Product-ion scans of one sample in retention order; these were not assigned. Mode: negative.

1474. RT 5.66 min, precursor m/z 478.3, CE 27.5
strong (>30%): 281.2
weak (<5%): 214.0

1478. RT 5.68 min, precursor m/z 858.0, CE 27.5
strong (>30%): 391.3 553.2 554.3 709.3 735.4 794.5 795.6
medium (5-30%): 579.4 736.5 793.8

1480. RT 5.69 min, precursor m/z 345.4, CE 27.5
strong (>30%): 313.3
medium (5-30%): 314.3 331.3
weak (<5%): 327.4

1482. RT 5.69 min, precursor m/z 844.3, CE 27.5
strong (>30%): 697.4 723.4 782.5
medium (5-30%): 724.4 767.5
weak (<5%): 768.6 780.6 792.5 793.6 826.3

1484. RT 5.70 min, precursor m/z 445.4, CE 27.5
strong (>30%): 313.3 415.4
medium (5-30%): 191.0 295.3 314.3 416.5 427.4 428.4
weak (<5%): 192.0 331.3

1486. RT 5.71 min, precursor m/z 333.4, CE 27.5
strong (>30%): 314.3
medium (5-30%): 315.3
weak (<5%): 316.3 333.3

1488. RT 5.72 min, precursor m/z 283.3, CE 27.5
strong (>30%): 174.0 199.1 265.3 283.4
medium (5-30%): 83.0 134.9 163.1 187.2 226.0 266.1

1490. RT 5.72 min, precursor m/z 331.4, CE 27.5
strong (>30%): 313.3
medium (5-30%): 314.3
weak (<5%): 331.3

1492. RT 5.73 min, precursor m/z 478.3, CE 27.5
strong (>30%): 281.1
medium (5-30%): 282.2
weak (<5%): 196.1 214.1

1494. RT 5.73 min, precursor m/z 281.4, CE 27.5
strong (>30%): 262.2 263.2 281.3
medium (5-30%): 222.2 225.0 237.0 238.1 251.1 253.5 264.3

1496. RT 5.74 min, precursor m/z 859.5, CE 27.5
strong (>30%): 281.3 417.2 579.4 723.4 782.5 796.3
medium (5-30%): 577.3 597.4 697.5 724.5

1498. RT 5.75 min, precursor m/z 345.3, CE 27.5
strong (>30%): 313.3
medium (5-30%): 314.3
weak (<5%): 327.2 331.3 332.4

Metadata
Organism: Rattus norvegicus
Instrument: Thermo Q Exactive Orbitrap
This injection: method: negative mode, reversed phase C18-PFP; material: brain tissue; chromatography: Reversed phase; ACE Excel 2 C18-PFP (100 x 2.1mm, 2um)
Data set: Cocaine administration and withdrawal
Accession: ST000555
